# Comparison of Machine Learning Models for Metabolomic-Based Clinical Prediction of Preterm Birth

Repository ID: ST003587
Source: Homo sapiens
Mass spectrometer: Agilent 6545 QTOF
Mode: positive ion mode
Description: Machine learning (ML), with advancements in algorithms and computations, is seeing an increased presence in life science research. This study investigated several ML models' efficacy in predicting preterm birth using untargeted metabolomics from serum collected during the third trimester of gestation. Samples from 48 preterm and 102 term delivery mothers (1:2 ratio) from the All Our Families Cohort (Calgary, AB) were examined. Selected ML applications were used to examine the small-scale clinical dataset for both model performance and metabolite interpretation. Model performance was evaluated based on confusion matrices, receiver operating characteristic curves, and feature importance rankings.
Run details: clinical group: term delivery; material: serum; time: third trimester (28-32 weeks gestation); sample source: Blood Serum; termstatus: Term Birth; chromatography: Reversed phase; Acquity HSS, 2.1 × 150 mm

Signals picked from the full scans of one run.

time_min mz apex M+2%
10.34 586.450 5.1e2 -
10.34 655.939 4.9e2 -
10.34 542.347 4.8e2 -
10.35 538.867 1.6e3 -
10.35 591.406 1.6e3 -
10.35 480.307 1.5e3 -
10.35 502.288 4.6e2 -
10.35 178.088 2.6e3 -
10.35 409.265 7.4e2 -
10.36 198.602 8.1e2 -
10.36 157.575 7.1e2 -
10.37 393.157 1.2e3 -
10.37 328.179 8.5e2 -
10.37 221.117 5.8e2 -
10.37 291.161 5.6e2 -
10.37 399.174 1.8e3 -
10.37 347.182 9.1e2 -
10.37 224.093 8.2e2 -
10.37 354.263 6.6e2 -
10.38 333.145 1.8e3 -
10.38 795.542 8.2e2 -
10.38 438.296 6.0e2 -
10.38 416.165 6.0e2 -
10.38 311.162 5.4e2 -
10.38 658.919 4.6e2 -
10.39 249.184 1.5e3 -
10.40 575.315 6.2e2 -
10.40 513.341 1.1e3 -
10.40 569.299 7.2e2 -
10.40 576.409 4.9e2 -
10.40 312.362 4.8e2 -
10.40 409.767 4.6e2 -
10.41 365.135 9.1e2 -
10.41 636.405 8.6e2 -
10.41 658.418 5.6e2 -
10.41 285.153 2.0e3 -
10.41 519.833 1.3e3 -
10.42 399.780 5.4e2 -
10.42 781.526 1.2e3 -
10.42 489.338 8.1e2 -
10.43 263.198 3.0e3 -
10.43 402.258 1.7e3 -
10.43 445.312 1.6e3 -
10.43 341.207 8.8e2 -
10.43 247.226 7.4e2 -
10.43 633.926 6.8e2 -
10.44 516.854 1.7e3 -
10.44 291.252 6.5e2 -
10.44 440.356 4.9e2 -
10.44 776.571 4.6e2 -
10.45 519.331 2.2e3 -
10.45 308.279 8.3e2 -
10.45 636.906 5.5e2 -
10.45 396.331 5.2e2 -
10.45 402.759 6.4e2 -
10.46 517.355 9.2e2 -
10.47 280.654 3.3e3 -
10.47 289.641 8.9e2 -
10.47 104.106 5.6e2 -
10.47 140.068 4.9e2 -
10.47 782.529 4.5e2 -
10.47 352.304 6.8e2 -
10.49 459.294 2.1e3 -
10.49 299.161 1.7e3 -
10.49 504.351 1.7e3 -
10.49 249.124 1.0e3 -
10.49 221.117 4.7e2 -
10.49 503.257 4.6e2 -
10.50 322.237 1.1e3 -
10.50 294.206 6.1e2 -
10.50 441.284 5.5e2 -
10.50 497.242 4.6e2 -
10.51 492.362 4.6e2 -
10.51 614.893 6.8e2 -
10.52 482.359 5.0e2 -
10.52 498.321 4.7e2 -
10.53 494.840 1.7e3 -
10.54 497.820 1.2e3 -
10.54 614.391 9.6e2 -
10.54 612.415 5.3e2 -
10.55 91.504 2.4e3 -
10.55 547.380 8.5e2 -
10.55 495.342 8.9e2 -
10.56 497.318 2.2e3 -
10.56 321.239 6.0e2 -
10.57 611.913 7.7e2 -
10.57 581.365 4.5e2 -
10.58 737.500 1.5e3 -
10.59 397.197 5.0e2 -
10.59 289.213 4.9e2 -
10.60 537.338 5.2e2 -
10.61 732.545 5.6e2 -
10.61 331.187 5.0e2 -
10.61 317.208 6.3e2 -
10.62 493.312 6.0e2 -
10.63 592.880 8.1e2 -
10.63 473.329 8.0e2 -
10.63 405.259 6.6e2 -
10.63 69.994 2.0e3 -
10.63 589.900 1.0e3 -
10.63 399.198 9.7e2 -
10.64 236.164 1.0e3 -
10.64 361.234 6.3e2 -
10.64 449.286 6.0e2 -
10.65 475.305 2.2e3 -
10.65 472.827 1.6e3 -
10.65 592.378 1.2e3 -
10.65 399.250 1.4e3 -
10.65 161.096 1.4e3 -
10.65 296.152 1.1e3 -
10.65 299.161 7.1e2 -
10.65 316.667 5.7e2 -
10.66 421.231 3.2e3 -
10.66 199.093 2.4e3 -
10.66 590.402 6.7e2 -
10.66 259.064 5.6e2 -
10.66 300.090 5.6e2 -
10.68 124.964 6.1e2 -
10.68 464.312 5.1e2 -
10.69 568.389 8.7e2 -
10.69 70.991 9.6e2 -
10.70 693.474 1.2e3 -
10.71 283.224 7.8e2 -
10.71 570.867 7.7e2 -
10.72 688.519 5.1e2 -
10.73 503.354 4.5e2 -
10.73 451.316 7.2e2 -
10.74 453.794 1.0e3 -
10.74 371.276 7.2e2 -
10.75 567.888 1.2e3 -
10.75 397.197 5.8e2 -
10.76 327.250 6.7e2 -
10.76 570.365 1.4e3 -
10.77 453.292 1.9e3 -
10.78 450.814 1.3e3 -
10.79 335.124 1.2e3 -
10.80 281.172 3.2e3 -
10.80 367.187 1.2e3 -
10.80 567.349 7.9e2 -
10.81 665.425 5.0e2 -
10.83 545.875 1.4e3 -
10.85 409.198 3.1e3 -
10.87 548.352 1.6e3 -
10.87 429.303 4.8e2 -
10.87 431.279 1.2e3 -
10.88 438.287 8.8e2 -
10.89 428.801 8.3e2 -
10.89 649.448 8.0e2 -
10.89 431.781 6.2e2 -
10.89 402.263 4.9e2 -
10.89 314.305 1.6e3 -
10.90 250.178 5.1e2 -
10.90 269.247 1.6e3 -
10.90 839.568 4.9e2 -
10.91 339.157 1.0e3 -
10.92 495.292 2.5e3 -
10.92 465.245 6.5e2 -
10.94 643.412 5.8e2 -
10.94 324.216 2.6e3 -
10.94 579.292 2.4e3 -
10.94 523.861 1.4e3 -
10.95 526.339 1.6e3 -
10.95 640.934 5.3e2 -
10.96 409.198 3.1e3 -
10.97 411.092 7.9e2 -
10.98 546.487 4.7e2 -
11.00 618.921 5.6e2 -
11.01 621.399 7.4e2 -
11.01 354.263 6.0e2 -
11.01 253.143 5.3e2 -
11.04 355.244 4.9e2 -
11.05 619.423 4.6e2 -
11.06 409.265 7.2e2 -
11.06 795.541 5.7e2 -
11.07 504.326 1.4e3 -
11.08 502.350 6.3e2 -
11.09 327.228 2.8e3 -
11.10 504.828 7.8e2 -
11.11 501.848 1.1e3 -
11.11 340.393 5.7e2 -
11.11 283.224 3.0e3 -
11.11 599.386 8.2e2 -
11.13 347.254 4.9e2 -
11.13 599.887 5.5e2 -
11.14 596.908 7.4e2 -
11.16 581.364 4.8e2 -
11.17 480.337 5.1e2 -
11.20 574.895 6.4e2 -
11.20 751.515 5.7e2 -
11.20 361.177 2.3e3 -
11.21 577.875 5.9e2 -
11.22 479.835 1.0e3 -
11.22 362.179 5.0e2 -
11.22 482.314 1.3e3 -
11.24 595.380 5.0e2 -
11.24 575.397 4.9e2 -
11.25 590.425 4.7e2 -
11.26 349.177 1.5e3 -
11.28 391.187 1.2e3 -
11.28 577.373 8.1e2 -
